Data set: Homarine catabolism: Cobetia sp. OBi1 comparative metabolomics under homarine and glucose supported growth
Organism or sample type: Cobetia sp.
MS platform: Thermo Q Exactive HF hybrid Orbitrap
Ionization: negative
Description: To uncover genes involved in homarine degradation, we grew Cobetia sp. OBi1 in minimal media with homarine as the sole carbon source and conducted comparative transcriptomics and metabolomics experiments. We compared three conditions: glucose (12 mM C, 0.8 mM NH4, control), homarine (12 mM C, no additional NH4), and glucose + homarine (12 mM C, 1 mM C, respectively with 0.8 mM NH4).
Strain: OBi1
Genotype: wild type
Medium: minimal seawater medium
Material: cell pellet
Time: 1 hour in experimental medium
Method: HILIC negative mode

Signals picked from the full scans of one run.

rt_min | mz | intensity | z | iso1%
6.37 | 146.071 | 4.8e4 | - | -
6.38 | 214.080 | 2.4e5 | - | -
6.38 | 157.011 | 7.8e4 | - | -
6.38 | 120.030 | 4.9e4 | - | -
6.38 | 146.096 | 4.0e4 | - | -
6.38 | 123.008 | 3.2e4 | - | -
6.38 | 111.030 | 3.0e4 | - | -
6.40 | 135.035 | 4.2e4 | - | -
6.40 | 156.996 | 3.9e4 | - | -
6.42 | 212.131 | 8.4e4 | - | -
6.42 | 283.629 | 5.2e4 | - | -
6.42 | 198.954 | 3.0e4 | - | -
6.43 | 148.112 | 1.0e5 | - | -
6.43 | 161.045 | 9.6e4 | - | -
6.43 | 332.884 | 3.0e4 | - | -
6.45 | 210.931 | 3.7e4 | - | -
6.45 | 115.014 | 3.1e4 | - | -
6.46 | 154.086 | 1.1e5 | - | -
6.46 | 77.968 | 8.7e4 | - | -
6.46 | 63.961 | 3.5e4 | - | -
6.48 | 155.009 | 2.4e5 | - | -
6.48 | 227.070 | 4.6e4 | - | -
6.51 | 76.987 | 7.2e4 | - | -
6.51 | 66.009 | 5.8e4 | - | -
6.51 | 215.082 | 3.0e4 | - | -
6.53 | 116.034 | 3.0e4 | - | -
6.54 | 131.035 | 6.9e4 | - | -
6.54 | 186.078 | 5.6e4 | - | -
6.54 | 189.077 | 4.6e4 | - | -
6.54 | 116.024 | 4.2e4 | - | -
6.54 | 198.078 | 3.7e4 | - | -
6.54 | 162.078 | 3.3e4 | - | -
6.56 | 227.057 | 3.4e4 | - | -
6.57 | 85.028 | 2.5e5 | - | -
6.57 | 124.990 | 9.7e4 | - | -
6.59 | 129.001 | 3.2e4 | - | -
6.61 | 95.983 | 7.8e4 | - | -
6.61 | 93.020 | 4.1e4 | - | -
6.62 | 300.963 | 8.5e4 | - | -
6.62 | 128.993 | 7.3e4 | - | -
6.62 | 93.000 | 3.6e4 | - | -
6.62 | 160.949 | 3.5e4 | - | -
6.62 | 101.034 | 3.1e4 | - | -
6.64 | 61.017 | 1.2e5 | - | -
6.64 | 167.057 | 9.2e4 | - | -
6.64 | 93.045 | 3.7e4 | - | -
6.65 | 61.004 | 4.2e4 | - | -
6.67 | 159.011 | 3.8e4 | - | -
6.67 | 346.872 | 3.5e4 | - | -
6.69 | 105.935 | 1.1e5 | - | -
6.69 | 117.928 | 7.4e4 | - | -
6.69 | 188.092 | 5.2e4 | - | -
6.70 | 61.001 | 2.6e5 | - | -
6.70 | 61.115 | 1.6e5 | - | -
6.70 | 94.963 | 4.7e4 | - | -
6.70 | 227.066 | 4.2e4 | - | -
6.72 | 123.901 | 2.0e5 | - | -
6.72 | 79.956 | 4.3e4 | - | -
6.72 | 127.896 | 3.7e4 | - | -
6.72 | 94.997 | 3.2e4 | - | -
6.73 | 339.904 | 1.7e5 | - | -
6.73 | 226.083 | 1.5e5 | - | -
6.73 | 143.034 | 7.0e4 | - | -
6.73 | 170.996 | 6.8e4 | - | -
6.73 | 94.996 | 4.9e4 | - | -
6.75 | 96.984 | 2.0e5 | - | -
6.78 | 144.029 | 5.4e4 | - | -
6.78 | 227.069 | 3.9e4 | - | -
6.83 | 125.899 | 9.0e4 | - | -
6.87 | 332.884 | 5.1e4 | - | -
6.90 | 136.051 | 2.9e5 | - | -
6.90 | 120.056 | 2.8e5 | - | -
6.90 | 121.051 | 2.6e5 | - | -
6.90 | 148.051 | 2.6e5 | - | -
6.90 | 68.013 | 2.4e5 | - | -
6.90 | 110.035 | 2.4e5 | - | -
6.90 | 123.055 | 2.2e5 | - | -
6.90 | 163.062 | 2.1e5 | - | -
6.90 | 133.051 | 2.1e5 | - | -
6.90 | 105.045 | 2.0e5 | - | -
6.90 | 122.035 | 1.9e5 | - | -
6.90 | 130.040 | 1.8e5 | - | -
6.90 | 131.035 | 1.8e5 | - | -
6.90 | 134.035 | 1.8e5 | - | -
6.90 | 95.024 | 1.7e5 | - | -
6.90 | 124.051 | 1.7e5 | - | -
6.90 | 171.067 | 1.7e5 | - | -
6.90 | 97.040 | 1.6e5 | - | -
6.90 | 159.067 | 1.6e5 | - | -
6.90 | 150.066 | 1.6e5 | - | -
6.90 | 147.067 | 1.5e5 | - | -
6.90 | 157.051 | 1.4e5 | - | -
6.90 | 118.040 | 1.4e5 | - | -
6.90 | 107.024 | 1.3e5 | - | -
6.90 | 186.078 | 1.3e5 | - | -
6.90 | 138.066 | 1.3e5 | - | -
6.90 | 76.987 | 1.3e5 | - | -
6.90 | 96.056 | 1.2e5 | - | -
6.90 | 175.062 | 1.1e5 | - | -
6.90 | 162.066 | 1.1e5 | - | -
6.90 | 177.077 | 9.9e4 | - | -
6.90 | 149.046 | 9.6e4 | - | -
6.90 | 134.071 | 9.5e4 | - | -
6.90 | 189.077 | 9.4e4 | - | -
6.90 | 93.008 | 9.1e4 | - | -
6.90 | 116.024 | 9.0e4 | - | -
6.90 | 121.040 | 9.0e4 | - | -
6.90 | 173.082 | 8.7e4 | - | -
6.90 | 172.062 | 8.4e4 | - | -
6.90 | 146.071 | 8.4e4 | - | -
6.90 | 135.067 | 8.4e4 | - | -
6.90 | 108.056 | 8.2e4 | - | -
6.90 | 108.019 | 7.7e4 | - | -
6.90 | 84.019 | 7.5e4 | - | -
6.90 | 198.078 | 6.9e4 | - | -
6.90 | 127.050 | 5.1e4 | - | -
6.90 | 61.027 | 5.0e4 | - | -
6.90 | 140.045 | 4.3e4 | - | -
6.90 | 152.046 | 4.2e4 | - | -
6.90 | 165.077 | 3.7e4 | - | -
6.90 | 119.024 | 3.4e4 | - | -
6.90 | 137.023 | 3.3e4 | - | -
6.90 | 185.083 | 3.3e4 | - | -
6.90 | 112.039 | 3.1e4 | - | -
6.90 | 61.009 | 3.0e4 | - | -
6.92 | 151.062 | 2.8e5 | - | -
6.92 | 139.975 | 3.4e4 | - | -
6.94 | 235.953 | 2.1e5 | - | -
6.94 | 148.043 | 1.9e5 | - | -
6.94 | 165.018 | 1.1e5 | - | -
6.94 | 242.052 | 6.1e4 | - | -
6.94 | 119.034 | 5.2e4 | - | -
6.94 | 107.933 | 4.4e4 | - | -
6.96 | 348.869 | 3.2e4 | - | -
6.97 | 98.955 | 4.3e4 | - | -
6.99 | 310.902 | 1.9e5 | - | -
6.99 | 313.931 | 9.4e4 | - | -
6.99 | 336.899 | 5.7e4 | - | -
6.99 | 234.932 | 4.1e4 | - | -
7.00 | 168.049 | 8.7e4 | - | -
7.00 | 272.883 | 4.7e4 | - | -
7.02 | 366.035 | 3.9e4 | - | -
7.04 | 309.083 | 6.8e4 | - | -
7.05 | 121.028 | 1.3e5 | - | -
7.05 | 61.017 | 1.3e5 | - | -
7.05 | 233.924 | 4.8e4 | - | -
7.05 | 116.034 | 3.7e4 | - | -
7.07 | 115.033 | 1.3e5 | - | -
7.07 | 560.875 | 4.2e4 | - | -
7.07 | 234.921 | 3.7e4 | - | -
7.07 | 115.014 | 3.0e4 | - | -
7.09 | 61.001 | 1.0e5 | - | -
7.09 | 208.934 | 9.0e4 | - | -
7.09 | 292.104 | 5.4e4 | - | -
7.09 | 195.905 | 5.0e4 | - | -
7.09 | 93.020 | 4.3e4 | - | -
7.09 | 227.066 | 4.1e4 | - | -
7.09 | 293.891 | 3.2e4 | - | -
7.09 | 120.030 | 3.0e4 | - | -
7.10 | 174.954 | 2.0e5 | - | -
7.10 | 194.939 | 1.8e5 | - | -
7.10 | 212.130 | 5.9e4 | - | -
7.10 | 125.046 | 3.9e4 | - | -
7.12 | 232.924 | 2.8e5 | - | -
7.12 | 179.056 | 5.6e4 | - | -
7.12 | 164.035 | 5.4e4 | - | -
7.12 | 370.869 | 3.4e4 | - | -
7.12 | 103.014 | 3.1e4 | - | -
7.14 | 156.943 | 6.7e4 | - | -
7.14 | 258.921 | 4.8e4 | - | -
7.14 | 198.078 | 4.1e4 | - | -
7.14 | 134.972 | 3.9e4 | - | -
7.15 | 131.083 | 2.4e5 | - | -
7.15 | 311.902 | 4.8e4 | - | -
7.15 | 215.033 | 3.9e4 | - | -
7.15 | 243.018 | 3.8e4 | - | -
7.15 | 286.912 | 3.4e4 | - | -
7.15 | 312.899 | 3.3e4 | - | -
7.17 | 173.957 | 2.8e5 | 1 | 15
7.17 | 194.905 | 2.7e5 | - | -
7.17 | 78.918 | 2.1e5 | - | -
7.17 | 257.089 | 1.3e5 | - | -
7.17 | 292.892 | 1.2e5 | - | -
7.17 | 155.946 | 8.1e4 | - | -
7.17 | 320.085 | 3.9e4 | - | -
7.18 | 95.975 | 1.4e5 | - | -
7.20 | 113.023 | 1.0e5 | - | -
7.22 | 123.019 | 3.0e4 | - | -
7.23 | 91.029 | 2.6e5 | - | -
7.23 | 91.021 | 2.0e5 | - | -
7.23 | 103.998 | 3.8e4 | - | -
7.23 | 61.006 | 3.8e4 | - | -
7.26 | 113.035 | 1.5e5 | - | -
7.26 | 178.996 | 6.8e4 | - | -
7.28 | 76.987 | 1.7e5 | - | -
7.28 | 122.035 | 8.0e4 | - | -
7.28 | 69.008 | 4.4e4 | - | -
7.28 | 408.839 | 4.2e4 | - | -
7.28 | 184.062 | 3.0e4 | - | -
7.29 | 227.063 | 3.4e4 | - | -
7.31 | 88.987 | 1.1e5 | - | -
7.31 | 116.958 | 3.1e4 | - | -
7.33 | 142.050 | 1.7e5 | - | -
7.33 | 126.019 | 3.8e4 | - | -
7.33 | 111.008 | 3.3e4 | - | -
7.36 | 102.055 | 1.9e5 | - | -
7.36 | 240.997 | 5.4e4 | - | -
7.36 | 301.888 | 3.8e4 | - | -
7.36 | 274.866 | 3.8e4 | - | -
7.37 | 95.984 | 3.9e4 | - | -
7.39 | 331.861 | 6.1e4 | - | -
7.39 | 212.132 | 5.5e4 | - | -
7.39 | 410.837 | 4.7e4 | - | -
7.39 | 158.016 | 4.4e4 | - | -
7.39 | 303.887 | 3.9e4 | - | -
7.40 | 173.082 | 3.7e4 | - | -
7.42 | 131.035 | 1.4e5 | - | -
7.42 | 121.051 | 1.1e5 | - | -
7.42 | 118.040 | 1.0e5 | - | -
7.42 | 159.066 | 9.3e4 | - | -
7.44 | 122.084 | 6.7e4 | - | -
7.45 | 340.847 | 3.3e4 | - | -
7.47 | 132.056 | 2.7e5 | 1 | 11
7.47 | 145.051 | 2.0e5 | - | -
7.47 | 230.970 | 1.4e5 | - | -
7.47 | 130.040 | 1.4e5 | - | -
7.47 | 228.971 | 1.4e5 | - | -
7.47 | 131.035 | 1.3e5 | - | -
7.47 | 150.066 | 1.2e5 | - | -
7.47 | 184.085 | 1.2e5 | - | -
7.47 | 148.051 | 1.1e5 | - | -
7.47 | 133.051 | 1.1e5 | - | -
7.47 | 171.067 | 1.0e5 | - | -
7.47 | 157.051 | 9.7e4 | - | -
7.47 | 147.067 | 9.4e4 | - | -
7.47 | 78.966 | 7.5e4 | - | -
7.47 | 162.066 | 6.4e4 | - | -
7.47 | 144.056 | 6.4e4 | - | -
7.47 | 90.009 | 6.1e4 | - | -
7.47 | 198.078 | 5.0e4 | - | -
7.47 | 334.856 | 4.6e4 | - | -
7.47 | 119.024 | 3.5e4 | - | -
7.47 | 143.070 | 3.4e4 | - | -
7.47 | 152.035 | 3.3e4 | - | -
7.48 | 203.082 | 1.7e5 | - | -
7.48 | 290.007 | 4.8e4 | - | -
7.48 | 206.101 | 4.4e4 | - | -
7.52 | 94.913 | 3.5e4 | - | -
7.55 | 198.799 | 3.9e4 | - | -
7.55 | 319.049 | 3.1e4 | - | -
7.56 | 184.822 | 2.2e5 | - | -
7.56 | 212.133 | 4.9e4 | - | -
7.56 | 434.836 | 3.6e4 | - | -
7.58 | 61.002 | 1.6e5 | - | -
7.58 | 185.021 | 1.4e5 | - | -
7.58 | 216.898 | 1.3e5 | - | -
7.60 | 171.847 | 1.3e5 | - | -
7.60 | 207.898 | 4.9e4 | - | -
7.60 | 81.104 | 3.1e4 | - | -
7.61 | 266.090 | 3.0e5 | 1 | 11
7.61 | 167.851 | 2.8e5 | - | -
7.61 | 218.896 | 2.6e5 | - | -
7.61 | 372.030 | 3.6e4 | - | -
7.63 | 172.007 | 3.7e4 | - | -
7.63 | 118.910 | 3.3e4 | - | -
7.65 | 317.051 | 3.7e4 | - | -
7.65 | 374.028 | 3.2e4 | - | -
7.68 | 210.059 | 2.6e5 | 1 | 14
7.68 | 162.840 | 1.3e5 | - | -
7.68 | 220.894 | 1.3e5 | - | -
7.68 | 93.020 | 1.2e5 | - | -
7.68 | 68.024 | 8.6e4 | - | -
7.68 | 157.011 | 7.5e4 | - | -
7.68 | 157.007 | 6.4e4 | - | -
7.69 | 160.842 | 2.3e5 | - | -
7.69 | 392.819 | 1.4e5 | - | -
7.69 | 354.878 | 1.1e5 | - | -
7.69 | 360.872 | 1.1e5 | - | -
7.69 | 212.132 | 8.0e4 | - | -
7.69 | 181.842 | 6.5e4 | - | -
7.69 | 179.844 | 5.2e4 | - | -
7.69 | 141.922 | 4.9e4 | - | -
7.69 | 345.878 | 3.7e4 | - | -
7.69 | 300.684 | 3.4e4 | - | -
7.69 | 284.733 | 3.3e4 | - | -
7.69 | 292.104 | 3.2e4 | - | -
7.71 | 253.884 | 2.0e5 | - | -
7.71 | 307.677 | 9.6e4 | - | -
7.71 | 61.027 | 6.6e4 | - | -
7.71 | 374.868 | 4.7e4 | - | -
7.71 | 258.782 | 4.5e4 | - | -
7.71 | 235.930 | 3.9e4 | - | -
7.71 | 281.249 | 3.1e4 | - | -
7.71 | 116.034 | 3.1e4 | - | -
7.73 | 61.115 | 2.1e5 | - | -
7.73 | 137.940 | 1.5e5 | - | -
7.73 | 61.009 | 4.3e4 | - | -
7.73 | 109.941 | 3.7e4 | - | -
7.74 | 299.685 | 1.9e5 | - | -
7.74 | 224.763 | 1.9e5 | - | -
7.74 | 131.035 | 1.2e5 | - | -
7.74 | 158.844 | 1.1e5 | - | -
7.74 | 212.017 | 7.3e4 | - | -
7.74 | 96.008 | 7.0e4 | - | -
7.74 | 94.913 | 4.5e4 | - | -
7.74 | 110.024 | 3.9e4 | - | -
7.76 | 214.080 | 2.3e5 | - | -
7.76 | 80.011 | 9.8e4 | - | -
7.76 | 205.900 | 9.6e4 | - | -
7.76 | 118.040 | 9.1e4 | - | -
7.76 | 227.057 | 8.2e4 | - | -
7.76 | 61.036 | 8.2e4 | - | -
7.76 | 225.972 | 5.1e4 | - | -
7.76 | 256.886 | 4.8e4 | - | -
7.76 | 61.010 | 4.3e4 | - | -
7.78 | 222.765 | 2.4e5 | - | -
7.78 | 92.024 | 2.2e5 | - | -
7.78 | 145.051 | 2.1e5 | - | -
7.78 | 134.035 | 1.0e5 | - | -
7.78 | 136.051 | 1.0e5 | - | -
7.78 | 147.067 | 7.3e4 | - | -
7.78 | 135.030 | 6.2e4 | - | -
7.78 | 175.062 | 6.0e4 | - | -
7.78 | 76.987 | 5.9e4 | - | -
7.78 | 134.071 | 4.7e4 | - | -
7.78 | 108.056 | 4.3e4 | - | -
7.80 | 132.056 | 3.0e5 | - | -
7.80 | 105.045 | 1.4e5 | - | -
7.80 | 133.051 | 9.5e4 | - | -
7.80 | 163.062 | 9.4e4 | - | -
7.80 | 233.932 | 7.9e4 | - | -
7.80 | 96.056 | 6.7e4 | - | -
7.80 | 203.903 | 5.4e4 | - | -
7.80 | 296.689 | 5.4e4 | - | -
7.80 | 93.008 | 5.3e4 | - | -
7.80 | 177.077 | 4.7e4 | - | -
7.80 | 227.970 | 4.5e4 | - | -
7.80 | 258.081 | 4.0e4 | - | -
7.80 | 343.880 | 3.8e4 | - | -
7.80 | 319.049 | 3.8e4 | - | -
7.80 | 173.046 | 3.2e4 | - | -
7.81 | 390.821 | 1.1e5 | - | -
7.81 | 376.867 | 6.4e4 | - | -
7.81 | 80.929 | 6.2e4 | - | -
7.81 | 78.930 | 5.2e4 | - | -
7.83 | 256.879 | 1.4e5 | - | -
7.83 | 61.027 | 7.9e4 | - | -
7.83 | 74.024 | 7.3e4 | - | -
7.83 | 436.833 | 3.8e4 | - | -
7.83 | 103.014 | 3.7e4 | - | -
7.85 | 114.935 | 3.0e5 | - | -
7.85 | 108.019 | 5.1e4 | - | -
7.85 | 156.995 | 4.2e4 | - | -
7.85 | 162.067 | 3.9e4 | - | -
7.85 | 188.092 | 3.5e4 | - | -
7.85 | 112.039 | 3.4e4 | - | -
7.85 | 176.849 | 3.0e4 | - | -
7.87 | 61.002 | 2.5e5 | - | -
7.87 | 92.049 | 1.6e5 | - | -
7.87 | 114.019 | 8.7e4 | - | -
7.87 | 94.962 | 5.2e4 | - | -
7.87 | 298.686 | 5.0e4 | - | -
7.87 | 78.905 | 4.7e4 | - | -
7.87 | 80.930 | 4.1e4 | - | -
7.87 | 143.070 | 3.5e4 | - | -
7.87 | 117.091 | 3.1e4 | - | -
7.88 | 220.766 | 1.3e5 | - | -
7.88 | 61.017 | 1.2e5 | - | -
7.88 | 67.029 | 7.1e4 | - | -
7.90 | 139.937 | 3.0e4 | - | -
7.92 | 226.761 | 5.5e4 | - | -
7.92 | 99.044 | 3.1e4 | - | -
7.94 | 180.826 | 2.4e5 | - | -
7.94 | 255.881 | 2.0e5 | 1 | 18
7.94 | 137.940 | 1.5e5 | - | -
7.96 | 198.799 | 5.1e4 | - | -
7.96 | 238.127 | 3.9e4 | - | -
7.97 | 248.080 | 6.1e4 | - | -
7.97 | 394.817 | 4.9e4 | - | -
7.99 | 98.024 | 1.6e5 | - | -
7.99 | 93.018 | 3.7e4 | - | -
8.01 | 186.078 | 6.9e4 | - | -
8.01 | 61.005 | 3.8e4 | - | -
8.03 | 66.008 | 7.7e4 | - | -
8.03 | 65.997 | 7.4e4 | - | -
8.03 | 227.058 | 5.5e4 | - | -
8.03 | 187.062 | 3.1e4 | - | -
8.06 | 65.013 | 2.7e5 | - | -
8.06 | 145.051 | 1.8e5 | - | -
8.06 | 76.987 | 8.4e4 | - | -
8.06 | 122.035 | 7.9e4 | - | -
8.06 | 93.008 | 6.0e4 | - | -
8.06 | 162.066 | 5.0e4 | - | -
8.06 | 95.984 | 3.5e4 | - | -
8.06 | 134.071 | 3.4e4 | - | -
8.06 | 284.733 | 3.2e4 | - | -
8.08 | 61.017 | 1.3e5 | - | -
8.08 | 130.040 | 1.2e5 | - | -
8.08 | 131.035 | 1.0e5 | - | -
8.08 | 121.051 | 1.0e5 | - | -
